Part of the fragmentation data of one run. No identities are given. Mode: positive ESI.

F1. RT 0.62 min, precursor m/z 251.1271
mz[86.0915]=8
mz[91.0558]=15
mz[95.0497]=8
mz[107.0479]=5
mz[110.0733]=6
mz[112.0858]=11
mz[113.0719]=5
mz[119.0484]=29
mz[120.0546]=5
mz[120.0793]=11
mz[121.0668]=5
mz[130.0660]=4
mz[135.0670]=7
mz[136.0754]=100
mz[137.0768]=16
mz[140.0829]=6
mz[157.1073]=14
mz[162.0754]=7
mz[165.0522]=20
mz[166.0791]=11
mz[180.1267]=5
mz[182.0667]=9
mz[182.0853]=11
mz[186.0883]=9
mz[189.1110]=7
mz[197.1143]=5
mz[233.1331]=12
mz[239.0668]=5

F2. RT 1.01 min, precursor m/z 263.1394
mz[86.0972]=8
mz[91.0526]=6
mz[110.0823]=3
mz[120.0798]=5
mz[130.0624]=8
mz[136.0755]=2
mz[157.0747]=4
mz[166.0854]=4
mz[175.0851]=9
mz[203.0821]=20
mz[217.1359]=4
mz[245.0938]=54
mz[246.0939]=11
mz[263.1392]=100

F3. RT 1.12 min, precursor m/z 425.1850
mz[91.0496]=11
mz[101.0689]=5
mz[112.0841]=9
mz[115.0516]=5
mz[119.0476]=7
mz[129.0665]=5
mz[130.0508]=6
mz[136.0753]=52
mz[171.0753]=5
mz[182.0849]=6
mz[183.1464]=7
mz[189.0757]=6
mz[190.0621]=16
mz[197.1262]=5
mz[235.0828]=12
mz[236.0897]=7
mz[249.1613]=29
mz[250.1620]=6
mz[261.1446]=11
mz[277.1545]=9
mz[292.1031]=8
mz[314.1836]=6
mz[339.1733]=7
mz[343.6540]=20
mz[344.1554]=10
mz[411.1844]=5
mz[416.6705]=5
mz[425.1872]=100

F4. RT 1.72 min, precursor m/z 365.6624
mz[91.0522]=17
mz[110.0699]=7
mz[112.0918]=8
mz[119.0503]=13
mz[129.1030]=9
mz[136.0772]=100
mz[137.0749]=8
mz[145.0587]=30
mz[165.0541]=20
mz[182.0841]=22
mz[183.1135]=9
mz[197.1004]=19
mz[215.1177]=9
mz[223.1237]=8
mz[227.1143]=7
mz[230.9710]=7
mz[233.1362]=9
mz[234.0622]=13
mz[252.1212]=10
mz[261.1259]=16
mz[271.1537]=9
mz[275.0912]=8
mz[285.1421]=30
mz[286.1812]=9
mz[308.1471]=20
mz[356.6519]=8
mz[358.1906]=10
mz[361.3098]=9

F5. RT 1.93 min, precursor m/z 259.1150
mz[86.0971]=11
mz[100.0781]=3
mz[113.0846]=4
mz[119.0647]=3
mz[120.0822]=3
mz[127.0847]=9
mz[129.1056]=6
mz[131.0384]=3
mz[131.0836]=3
mz[132.0788]=2
mz[136.0770]=10
mz[145.0952]=3
mz[147.1104]=4
mz[149.1071]=3
mz[153.9976]=3
mz[155.0193]=4
mz[160.0730]=3
mz[177.1045]=4
mz[185.1069]=4
mz[188.9997]=3
mz[190.0309]=2
mz[208.0782]=3
mz[215.0238]=3
mz[215.1139]=2
mz[219.1071]=2
mz[235.1053]=7
mz[251.1185]=4
mz[259.1135]=100

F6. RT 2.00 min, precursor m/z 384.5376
mz[84.0436]=25
mz[84.0792]=13
mz[86.0957]=44
mz[101.0686]=19
mz[110.0704]=100
mz[111.0737]=12
mz[144.0423]=10
mz[155.0909]=38
mz[169.1359]=23
mz[181.0998]=11
mz[183.1515]=23
mz[197.1284]=19
mz[199.1134]=10
mz[207.1247]=11
mz[209.0938]=11
mz[211.1427]=17
mz[217.1155]=14
mz[227.1387]=20
mz[235.1217]=14
mz[249.1021]=21
mz[252.1478]=15
mz[259.1344]=22
mz[266.1245]=24
mz[286.1772]=88
mz[296.1631]=19
mz[315.1503]=31
mz[363.1760]=53
mz[363.6826]=20

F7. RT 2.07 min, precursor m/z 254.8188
mz[75.0496]=13
mz[84.0788]=17
mz[86.0987]=27
mz[103.0519]=28
mz[110.0675]=17
mz[113.0686]=11
mz[114.0528]=11
mz[116.0718]=18
mz[120.0790]=100
mz[121.0813]=40
mz[132.0098]=10
mz[132.1009]=12
mz[150.0798]=11
mz[166.0972]=15
mz[169.1431]=11
mz[177.1028]=42
mz[179.0290]=14
mz[183.0054]=17
mz[186.1326]=22
mz[195.0866]=10
mz[197.0995]=20
mz[205.1100]=13
mz[213.9118]=12
mz[219.0810]=11
mz[230.1374]=12
mz[233.1602]=10
mz[233.1923]=12
mz[236.1398]=12

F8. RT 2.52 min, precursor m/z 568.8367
mz[86.0954]=5
mz[115.0861]=4
mz[129.1020]=9
mz[133.0605]=4
mz[198.1248]=7
mz[213.0875]=6
mz[226.1189]=20
mz[230.1138]=100
mz[231.1162]=12
mz[339.2025]=9
mz[468.2453]=5

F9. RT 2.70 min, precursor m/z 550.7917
mz[120.0797]=5
mz[133.0602]=4
mz[136.0750]=28
mz[155.0807]=17
mz[183.1490]=8
mz[213.0869]=9
mz[217.1335]=13
mz[230.1133]=100
mz[231.1162]=10
mz[235.1430]=15
mz[245.1279]=7
mz[252.1337]=4
mz[263.1384]=9
mz[337.2228]=11
mz[365.2178]=17

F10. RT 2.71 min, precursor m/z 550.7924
mz[133.0599]=4
mz[136.0752]=26
mz[155.0812]=17
mz[183.1492]=9
mz[213.0874]=9
mz[217.1335]=14
mz[230.1131]=100
mz[231.1157]=11
mz[235.1449]=17
mz[245.1285]=8
mz[252.1334]=4
mz[263.1386]=9
mz[337.2238]=12
mz[365.2174]=18

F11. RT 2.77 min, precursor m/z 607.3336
mz[86.0948]=9
mz[120.0802]=7
mz[133.0609]=4
mz[136.0748]=18
mz[155.0816]=12
mz[183.1491]=6
mz[185.1639]=8
mz[213.0868]=8
mz[213.1586]=11
mz[217.1326]=11
mz[230.1130]=100
mz[231.1159]=13
mz[245.1271]=6
mz[337.2235]=9
mz[365.2188]=10
mz[376.2205]=5
mz[594.3249]=7

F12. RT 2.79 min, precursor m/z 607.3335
mz[86.0954]=14
mz[116.0717]=5
mz[120.0819]=10
mz[133.0613]=5
mz[136.0746]=17
mz[155.0810]=12
mz[183.1485]=10
mz[185.1647]=9
mz[211.1417]=6
mz[213.0864]=12
mz[213.1587]=10
mz[217.1321]=12
mz[230.1128]=100
mz[231.1151]=17
mz[245.1291]=5
mz[337.2243]=9
mz[365.2182]=13
mz[376.2254]=4
mz[594.3219]=8

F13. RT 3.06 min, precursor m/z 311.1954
mz[84.9578]=11
mz[85.0805]=11
mz[93.0684]=14
mz[105.0308]=12
mz[121.0728]=10
mz[122.0820]=16
mz[134.0635]=11
mz[154.1223]=14
mz[156.0105]=10
mz[157.1319]=11
mz[159.0921]=14
mz[160.0058]=13
mz[181.0744]=11
mz[191.1529]=30
mz[204.0858]=10
mz[205.1732]=24
mz[206.1683]=10
mz[207.0830]=13
mz[207.1493]=10
mz[215.1530]=20
mz[224.0375]=11
mz[233.1661]=100
mz[264.1343]=11
mz[265.1429]=15
mz[275.1814]=19
mz[293.1864]=26
mz[294.1960]=15
mz[311.1990]=89

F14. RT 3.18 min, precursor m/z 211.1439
mz[86.0942]=10
mz[87.0509]=2
mz[98.0569]=5
mz[98.0740]=2
mz[98.9753]=3
mz[114.0884]=4
mz[124.9993]=4
mz[131.0602]=3
mz[138.1286]=2
mz[140.1409]=3
mz[142.0328]=3
mz[154.0744]=9
mz[155.1565]=5
mz[165.0027]=2
mz[170.0953]=3
mz[179.9862]=2
mz[183.1462]=6
mz[185.1688]=4
mz[194.1162]=3
mz[211.1456]=100

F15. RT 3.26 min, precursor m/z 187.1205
mz[109.9950]=9
mz[112.1105]=9
mz[128.9852]=7
mz[144.9956]=10
mz[145.9487]=9
mz[147.0648]=7
mz[148.9579]=6
mz[155.0997]=11
mz[156.0669]=11
mz[157.1362]=6
mz[161.0743]=10
mz[162.9663]=10
mz[162.9918]=8
mz[163.1154]=16
mz[165.1392]=8
mz[173.0820]=11
mz[177.0751]=13
mz[177.1976]=4
mz[181.1278]=19
mz[181.9577]=13
mz[182.0788]=4
mz[187.1219]=100

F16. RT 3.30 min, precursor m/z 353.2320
mz[75.0255]=56
mz[121.0744]=61
mz[129.1009]=63
mz[138.0196]=44
mz[150.0168]=56
mz[154.0714]=54
mz[155.0845]=59
mz[156.0011]=50
mz[158.1232]=65
mz[197.1677]=57
mz[205.1302]=39
mz[209.1337]=44
mz[239.1625]=67
mz[268.1767]=41
mz[270.1826]=54
mz[285.0727]=44
mz[289.1129]=44
mz[293.0737]=43
mz[298.1861]=39
mz[299.0929]=54
mz[301.0890]=65
mz[309.0984]=54
mz[313.1066]=48
mz[325.0836]=43
mz[332.0608]=44
mz[337.2101]=44
mz[346.1566]=48
mz[351.2064]=100

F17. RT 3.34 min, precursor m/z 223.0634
mz[91.0498]=7
mz[108.0541]=13
mz[134.9936]=7
mz[136.0015]=6
mz[140.0482]=8
mz[159.9692]=10
mz[160.9508]=8
mz[169.0356]=6
mz[181.1025]=10
mz[187.1490]=10
mz[191.0006]=6
mz[194.1048]=10
mz[196.9895]=9
mz[197.1327]=10
mz[197.1552]=6
mz[198.9642]=9
mz[201.1139]=9
mz[203.9940]=7
mz[205.1693]=7
mz[206.9965]=6
mz[207.0349]=21
mz[208.0275]=7
mz[209.0120]=16
mz[210.0104]=7
mz[211.9940]=6
mz[214.0085]=5
mz[216.9946]=8
mz[223.0617]=100

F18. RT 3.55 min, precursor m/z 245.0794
mz[100.9891]=14
mz[105.0652]=22
mz[120.0424]=24
mz[120.0796]=100
mz[123.1074]=18
mz[124.9796]=15
mz[138.0576]=26
mz[140.9892]=15
mz[147.0898]=16
mz[154.0671]=15
mz[169.0183]=16
mz[180.1723]=17
mz[205.1118]=14
mz[207.0591]=15
mz[207.1425]=18
mz[212.1559]=22
mz[215.0143]=26
mz[215.0668]=22
mz[217.1343]=27
mz[218.1427]=29
mz[220.0548]=15
mz[220.9852]=26
mz[223.0798]=21
mz[224.1105]=28
mz[227.1016]=23
mz[233.0530]=36
mz[239.2358]=17
mz[245.0780]=69

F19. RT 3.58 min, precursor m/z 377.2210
mz[102.9690]=6
mz[124.0793]=5
mz[136.0774]=5
mz[180.0106]=5
mz[181.0409]=5
mz[183.1490]=6
mz[185.1588]=6
mz[197.0230]=7
mz[197.1314]=4
mz[203.0517]=8
mz[208.0860]=5
mz[211.0468]=5
mz[215.9650]=6
mz[217.1403]=6
mz[233.0947]=6
mz[233.1891]=8
mz[234.1020]=8
mz[234.1429]=5
mz[253.0804]=9
mz[261.1272]=9
mz[267.0964]=5
mz[284.1647]=6
mz[313.2148]=8
mz[323.2047]=8
mz[331.1154]=8
mz[375.1472]=5
mz[375.2035]=13
mz[377.2244]=100

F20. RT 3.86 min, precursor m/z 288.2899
mz[84.0862]=6
mz[90.9747]=6
mz[97.1013]=5
mz[99.1163]=9
mz[109.0957]=6
mz[112.0085]=8
mz[129.0876]=7
mz[141.0206]=8
mz[147.1154]=8
mz[151.1450]=6
mz[170.0733]=7
mz[174.1026]=7
mz[187.0626]=5
mz[196.9431]=5
mz[215.0261]=5
mz[235.2028]=4
mz[240.1560]=5
mz[240.2643]=13
mz[241.2527]=8
mz[247.1195]=6
mz[249.1130]=5
mz[252.2666]=7
mz[260.1383]=9
mz[270.2757]=100
mz[271.2837]=16
mz[273.1887]=5
mz[288.2923]=62

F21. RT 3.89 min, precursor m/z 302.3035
mz[88.0724]=20
mz[98.9725]=12
mz[111.1087]=14
mz[127.0043]=7
mz[133.1047]=7
mz[171.1432]=11
mz[181.0352]=16
mz[184.0732]=12
mz[186.0082]=13
mz[189.0770]=12
mz[199.1655]=5
mz[215.0248]=11
mz[218.0594]=13
mz[222.0182]=8
mz[240.1260]=11
mz[244.0588]=10
mz[249.9983]=9
mz[259.0923]=8
mz[261.1246]=12
mz[265.0611]=16
mz[284.3260]=9
mz[285.0627]=13
mz[302.3065]=100

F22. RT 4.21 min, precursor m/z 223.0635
mz[151.1234]=12
mz[159.9713]=14
mz[160.9132]=10
mz[173.0873]=15
mz[177.9579]=19
mz[180.9951]=16
mz[182.9610]=16
mz[185.1250]=14
mz[190.9992]=13
mz[194.0205]=11
mz[195.0233]=18
mz[197.0085]=15
mz[198.9876]=23
mz[207.0266]=14
mz[207.1720]=18
mz[209.0133]=22
mz[223.0656]=100

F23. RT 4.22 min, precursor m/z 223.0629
mz[95.0727]=57
mz[97.0645]=52
mz[118.9818]=57
mz[121.0122]=54
mz[134.9904]=46
mz[151.0462]=41
mz[156.9502]=45
mz[158.9935]=34
mz[165.0873]=25
mz[186.9896]=38
mz[191.0007]=70
mz[193.0010]=41
mz[197.0605]=38
mz[200.0416]=50
mz[200.9807]=75
mz[206.9712]=54
mz[207.1286]=45
mz[209.0046]=59
mz[209.1359]=30
mz[210.0094]=50
mz[211.0069]=41
mz[218.9753]=29
mz[223.0623]=100

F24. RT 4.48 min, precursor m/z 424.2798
mz[84.0807]=6
mz[98.9615]=6
mz[107.0684]=5
mz[148.0627]=5
mz[155.0094]=15
mz[185.0442]=4
mz[198.0607]=5
mz[211.1522]=5
mz[221.0363]=4
mz[230.0783]=5
mz[252.2662]=47
mz[252.9380]=6
mz[253.2699]=4
mz[258.0724]=4
mz[270.2787]=37
mz[271.0693]=8
mz[279.0783]=6
mz[283.1663]=7
mz[306.0634]=5
mz[350.2418]=22
mz[350.2749]=7
mz[382.9526]=4
mz[406.2748]=31
mz[407.2712]=5
mz[418.1857]=5
mz[421.1779]=4
mz[422.1764]=7
mz[424.2850]=100

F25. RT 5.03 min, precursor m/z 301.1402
mz[76.9224]=79
mz[80.9480]=51
mz[83.0848]=79
mz[131.0020]=54
mz[159.0193]=46
mz[159.1145]=54
mz[169.0790]=87
mz[172.9581]=51
mz[186.9856]=56
mz[203.0963]=72
mz[245.0726]=100
mz[247.0643]=62
mz[259.0619]=38
mz[261.0684]=54
mz[262.1166]=72
mz[263.1171]=33
mz[294.0836]=74
mz[298.0988]=100

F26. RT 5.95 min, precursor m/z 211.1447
mz[86.0941]=19
mz[87.0991]=5
mz[114.0716]=7
mz[127.1302]=8
mz[136.1206]=5
mz[138.1229]=9
mz[154.0764]=6
mz[155.0815]=5
mz[162.1088]=7
mz[183.1406]=4
mz[211.1455]=100

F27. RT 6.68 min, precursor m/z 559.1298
mz[175.8979]=1
mz[225.0616]=2
mz[227.0332]=2
mz[268.9922]=1
mz[271.0409]=2
mz[282.2525]=3
mz[283.0433]=2
mz[297.0925]=1
mz[300.0631]=1
mz[301.0227]=2
mz[323.0540]=2
mz[328.9594]=2
mz[346.0778]=2
mz[355.0748]=1
mz[357.0685]=7
mz[375.0895]=1
mz[378.9953]=1
mz[392.8947]=2
mz[431.2761]=1
mz[510.9225]=1
mz[515.2440]=2
mz[521.3105]=1
mz[535.2151]=1
mz[539.8782]=2
mz[556.2424]=1
mz[556.8560]=1
mz[557.3259]=1
mz[559.1298]=100

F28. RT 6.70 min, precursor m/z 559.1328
mz[106.0135]=2
mz[158.9782]=1
mz[167.0560]=1
mz[223.0684]=2
mz[224.0606]=1
mz[225.0491]=2
mz[226.0387]=1
mz[227.0420]=2
mz[283.0371]=1
mz[287.0125]=2
mz[297.0789]=1
mz[299.0646]=3
mz[300.0619]=2
mz[301.0589]=1
mz[301.2122]=2
mz[355.0695]=2
mz[356.0747]=2
mz[357.0623]=2
mz[358.0678]=3
mz[361.0310]=1
mz[371.1237]=1
mz[373.1009]=2
mz[374.1011]=2
mz[375.1008]=1
mz[417.0377]=1
mz[464.9649]=1
mz[467.1652]=1
mz[559.1313]=100

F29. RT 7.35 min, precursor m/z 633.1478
mz[91.0576]=2
mz[196.1029]=2
mz[207.0391]=2
mz[223.0637]=2
mz[225.0463]=6
mz[227.0078]=2
mz[260.9532]=2
mz[265.8787]=2
mz[268.9975]=2
mz[286.0076]=2
mz[287.0092]=2
mz[299.0492]=2
mz[299.0884]=2
mz[300.0640]=5
mz[301.0767]=2
mz[302.0580]=2
mz[355.0440]=2
mz[356.0776]=3
mz[357.0764]=3
mz[358.0677]=2
mz[361.0277]=2
mz[373.0867]=3
mz[393.2502]=1
mz[420.9948]=2
mz[465.0056]=1
mz[627.0897]=2
mz[631.4360]=2
mz[633.1509]=100

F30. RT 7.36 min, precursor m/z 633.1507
mz[93.0578]=1
mz[193.0007]=2
mz[209.0177]=2
mz[223.0642]=5
mz[224.0656]=1
mz[225.0258]=1
mz[225.0464]=3
mz[225.0829]=1
mz[227.0402]=4
mz[231.0016]=1
mz[266.9982]=2
mz[268.9882]=3
mz[270.9801]=1
mz[283.0422]=1
mz[287.0089]=2
mz[298.0850]=1
mz[299.0623]=2
mz[300.0645]=1
mz[301.0591]=3
mz[349.8276]=1
mz[357.0636]=5
mz[358.0706]=2
mz[372.0983]=2
mz[373.1010]=3
mz[374.1100]=1
mz[448.1211]=1
mz[491.6689]=1
mz[633.1508]=100

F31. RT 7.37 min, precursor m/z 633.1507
mz[155.1264]=1
mz[224.0660]=1
mz[225.0534]=2
mz[226.0461]=1
mz[227.0438]=2
mz[262.1042]=1
mz[267.0115]=1
mz[273.9860]=1
mz[283.0502]=1
mz[285.0140]=1
mz[287.0129]=1
mz[297.0962]=1
mz[299.0611]=1
mz[299.0924]=1
mz[300.0723]=1
mz[356.0753]=2
mz[357.0683]=2
mz[361.0476]=1
mz[362.0302]=1
mz[371.1006]=2
mz[372.1057]=2
mz[373.0860]=2
mz[374.0930]=1
mz[429.0897]=1
mz[431.0888]=1
mz[432.1045]=1
mz[497.2228]=1
mz[633.1496]=100

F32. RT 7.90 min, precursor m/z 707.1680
mz[149.0453]=3
mz[169.0532]=2
mz[224.0810]=2
mz[225.0402]=9
mz[226.0392]=2
mz[227.0429]=3
mz[228.0393]=2
mz[268.0017]=3
mz[277.0708]=2
mz[287.0018]=2
mz[297.0815]=3
mz[299.0371]=2
mz[299.0696]=3
mz[300.0673]=4
mz[301.0405]=2
mz[355.0678]=2
mz[356.0842]=3
mz[357.0779]=3
mz[371.0916]=2
mz[371.1155]=2
mz[372.1026]=3
mz[373.0971]=4
mz[374.0977]=4
mz[431.0878]=3
mz[446.1189]=2
mz[447.1115]=2
mz[705.4558]=2
mz[707.1697]=100

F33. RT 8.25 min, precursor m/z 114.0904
mz[79.0517]=20
mz[99.0040]=11
mz[108.0099]=5
mz[114.0882]=100

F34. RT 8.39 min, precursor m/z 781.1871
mz[223.0625]=9
mz[224.0621]=5
mz[225.0623]=3
mz[226.0415]=4
mz[283.0297]=3
mz[285.0172]=4
mz[286.0048]=5
mz[287.0072]=4
mz[299.0622]=15
mz[300.0672]=8
mz[301.0600]=3
mz[355.0687]=4
mz[356.0745]=6
mz[357.0658]=7
mz[358.0706]=3
mz[359.0278]=5
mz[360.0289]=4
mz[361.0256]=4
mz[371.1021]=10
mz[372.1047]=8
mz[373.0946]=7
mz[374.0977]=4
mz[429.0916]=5
mz[430.0929]=3
mz[431.0914]=3
mz[446.1252]=3
mz[504.1065]=3
mz[781.1883]=100

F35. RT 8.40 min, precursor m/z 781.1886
mz[167.0544]=2
mz[223.0657]=6
mz[224.0638]=3
mz[225.0435]=5
mz[226.0431]=2
mz[227.0391]=2
mz[285.0163]=2
mz[286.0085]=2
mz[297.0860]=3
mz[298.0886]=2
mz[299.0616]=10
mz[300.0643]=8
mz[301.0641]=3
mz[355.0695]=5
mz[356.0703]=4
mz[357.0692]=5
mz[361.0217]=2
mz[371.1024]=7
mz[372.1033]=7
mz[373.1005]=10
mz[374.0973]=3
mz[429.0869]=2
mz[430.0888]=2
mz[431.0886]=3
mz[446.1246]=3
mz[447.1147]=4
mz[505.1109]=2
mz[781.1883]=100

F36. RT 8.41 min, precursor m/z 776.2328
mz[91.0541]=11
mz[167.0571]=16
mz[223.0636]=47
mz[224.0636]=10
mz[225.0426]=71
mz[226.0450]=15
mz[266.9979]=20
mz[268.9769]=11
mz[281.0544]=12
mz[283.0330]=27
mz[285.0106]=59
mz[286.0107]=25
mz[287.0133]=19
mz[297.0865]=31
mz[298.0789]=12
mz[299.0627]=100
mz[300.0668]=23
mz[303.0179]=10
mz[355.0743]=55
mz[356.0684]=16
mz[359.0297]=33
mz[371.1017]=99
mz[372.1025]=24
mz[373.0890]=15
mz[429.0864]=36
mz[445.1177]=41
mz[446.1260]=15
mz[503.1053]=12

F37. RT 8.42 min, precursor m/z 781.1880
mz[158.9944]=3
mz[167.0530]=5
mz[168.0556]=3
mz[209.0128]=5
mz[223.0656]=5
mz[225.0405]=9
mz[226.0407]=3
mz[241.0879]=3
mz[285.0058]=3
mz[297.0853]=4
mz[299.0657]=8
mz[300.0487]=4
mz[301.0595]=4
mz[339.0505]=3
mz[355.0630]=7
mz[356.0750]=8
mz[358.0647]=4
mz[360.0367]=4
mz[371.1024]=7
mz[372.1073]=11
mz[373.1020]=5
mz[374.1005]=7
mz[429.0904]=4
mz[446.1194]=3
mz[447.1068]=5
mz[448.1048]=3
mz[448.1280]=3
mz[781.1885]=100

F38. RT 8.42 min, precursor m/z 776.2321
mz[167.0583]=15
mz[184.8916]=18
mz[223.0714]=19
mz[225.0434]=78
mz[226.0447]=15
mz[267.0070]=27
mz[281.0512]=13
mz[285.0065]=40
mz[286.0130]=16
mz[297.0789]=21
mz[299.0570]=41
mz[300.0623]=32
mz[303.0222]=18
mz[341.0146]=20
mz[343.0020]=14
mz[355.0695]=49
mz[356.0692]=29
mz[357.0662]=20
mz[359.0234]=35
mz[360.0278]=19
mz[371.0994]=100
mz[372.1022]=48
mz[373.0968]=16
mz[429.0863]=30
mz[445.1230]=17
mz[447.0895]=16
mz[503.1060]=18
mz[505.1102]=16

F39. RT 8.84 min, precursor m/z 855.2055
mz[91.0584]=3
mz[92.0592]=2
mz[149.0438]=3
mz[223.0606]=6
mz[225.0421]=6
mz[283.0292]=5
mz[285.0149]=8
mz[286.0112]=4
mz[287.0119]=3
mz[297.0868]=4
mz[298.0931]=4
mz[299.0598]=13
mz[300.0607]=5
mz[355.0699]=14
mz[356.0733]=7
mz[357.0681]=4
mz[359.0316]=4
mz[371.1015]=18
mz[372.1006]=12
mz[373.1009]=9
mz[374.0985]=5
mz[429.0928]=6
mz[430.0920]=6
mz[431.0825]=5
mz[445.1222]=13
mz[446.1124]=6
mz[447.1223]=11
mz[855.2061]=100

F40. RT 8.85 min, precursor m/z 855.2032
mz[223.0648]=6
mz[225.0426]=8
mz[226.0452]=3
mz[266.9965]=3
mz[281.0510]=2
mz[285.0090]=10
mz[287.0072]=2
mz[297.0819]=5
mz[298.0859]=3
mz[299.0603]=11
mz[300.0618]=3
mz[355.0702]=13
mz[356.0710]=7
mz[357.0685]=7
mz[359.0234]=4
mz[361.0273]=3
mz[371.0991]=24
mz[372.0972]=11
mz[373.0988]=14
mz[374.0987]=3
mz[429.0869]=4
mz[430.0901]=4
mz[431.0894]=4
mz[445.1178]=5
mz[446.1217]=7
mz[447.1182]=7
mz[505.1036]=3
mz[855.2043]=100

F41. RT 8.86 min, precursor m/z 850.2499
mz[149.0434]=21
mz[167.0567]=22
mz[223.0606]=33
mz[225.0419]=41
mz[226.0432]=17
mz[227.0242]=9
mz[266.9943]=12
mz[281.0485]=14
mz[283.0290]=16
mz[285.0093]=60
mz[287.0060]=13
mz[297.0799]=13
mz[299.0604]=100
mz[300.0629]=24
mz[301.0600]=15
mz[355.0705]=66
mz[356.0641]=39
mz[357.0673]=13
mz[359.0278]=38
mz[360.0276]=13
mz[371.1004]=81
mz[372.1010]=35
mz[373.0992]=18
mz[429.0862]=20
mz[431.0842]=9
mz[445.1181]=39
mz[446.1205]=13
mz[447.1140]=11

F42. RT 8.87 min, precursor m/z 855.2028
mz[167.0556]=7
mz[223.0641]=8
mz[224.0647]=5
mz[225.0448]=8
mz[226.0432]=9
mz[227.0201]=4
mz[281.0531]=4
mz[286.0090]=7
mz[287.0058]=4
mz[297.0886]=4
mz[299.0666]=9
mz[301.0564]=8
mz[355.0722]=11
mz[356.0701]=17
mz[357.0651]=11
mz[360.0297]=4
mz[371.1005]=22
mz[372.1030]=18
mz[373.1026]=20
mz[374.1079]=5
mz[429.0854]=5
mz[430.0930]=8
mz[431.0918]=5
mz[445.1306]=7
mz[446.1194]=10
mz[447.1160]=7
mz[504.1166]=6
mz[855.2070]=100

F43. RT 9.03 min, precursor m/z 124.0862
mz[106.0597]=4
mz[124.0858]=100

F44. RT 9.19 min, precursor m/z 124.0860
mz[123.0922]=11
mz[123.9612]=7
mz[124.0861]=100

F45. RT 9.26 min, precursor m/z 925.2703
mz[149.0442]=15
mz[223.0616]=15
mz[225.0443]=48
mz[245.9346]=14
mz[247.9336]=24
mz[267.0005]=16
mz[281.0522]=12
mz[285.0104]=37
mz[286.0103]=15
mz[297.0807]=15
mz[299.0614]=70
mz[300.0642]=12
mz[355.0713]=71
mz[356.0732]=21
mz[357.0653]=13
mz[359.0285]=22
mz[360.0273]=12
mz[371.1021]=82
mz[372.1031]=26
mz[373.0951]=15
mz[429.0928]=33
mz[445.1207]=37
mz[446.1225]=23
mz[447.1245]=13
mz[677.9786]=11
mz[789.9882]=13
mz[922.0112]=100
mz[923.0144]=38

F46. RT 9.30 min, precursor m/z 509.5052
mz[177.1118]=6
mz[195.1856]=5
mz[197.0767]=6
mz[216.9130]=8
mz[225.2346]=8
mz[226.2315]=9
mz[227.2199]=8
mz[233.1256]=5
mz[253.2686]=10
mz[254.2481]=100
mz[255.2521]=41
mz[255.7198]=6
mz[271.2788]=45
mz[273.2873]=8
mz[281.2943]=26
mz[282.2800]=92
mz[283.2893]=21
mz[299.3066]=41
mz[300.3086]=9
mz[301.8913]=7
mz[309.3260]=6
mz[421.2303]=5
mz[457.3591]=7
mz[491.4846]=6
mz[506.5011]=5
mz[509.5092]=92

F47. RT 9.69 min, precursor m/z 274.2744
mz[88.0738]=13
mz[102.0939]=11
mz[106.0855]=8
mz[106.9464]=5
mz[147.0663]=9
mz[196.1252]=8
mz[212.2381]=12
mz[235.1015]=10
mz[274.2770]=100

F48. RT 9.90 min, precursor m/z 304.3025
mz[86.0618]=12
mz[90.9832]=21
mz[91.0543]=35
mz[155.0435]=9
mz[182.1268]=8
mz[212.2407]=24
mz[267.1595]=11
mz[304.3043]=100

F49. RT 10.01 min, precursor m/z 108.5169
mz[87.0057]=33
mz[88.0005]=22
mz[93.0183]=5
mz[94.9375]=8
mz[96.0093]=38
mz[97.0088]=100
mz[99.0124]=16
mz[106.0143]=59

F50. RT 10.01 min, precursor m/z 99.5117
mz[87.0035]=9
mz[88.0029]=18
mz[89.0010]=11
mz[97.0091]=100
mz[98.0049]=8

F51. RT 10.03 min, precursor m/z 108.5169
mz[77.9988]=4
mz[86.0048]=10
mz[87.0030]=90
mz[88.0049]=10
mz[89.0044]=7
mz[93.0037]=6
mz[95.0095]=13
mz[96.0078]=100
mz[97.0096]=46
mz[98.0101]=16
mz[99.9501]=4
mz[100.0092]=5
mz[101.0121]=5
mz[104.0148]=5
mz[104.0344]=4
mz[105.0139]=19
mz[106.0140]=50
mz[106.0652]=4

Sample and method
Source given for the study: Homo sapiens
Acquired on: maXis
Material: culture supernatant
Medium: reinforced clostridial medium
Strain: Bacteroides sp. 1 1 6
Method: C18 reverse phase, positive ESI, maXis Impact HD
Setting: anaerobic
Extract: SPE, 100% methanol elution
Data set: HMP cultures full set
Accession: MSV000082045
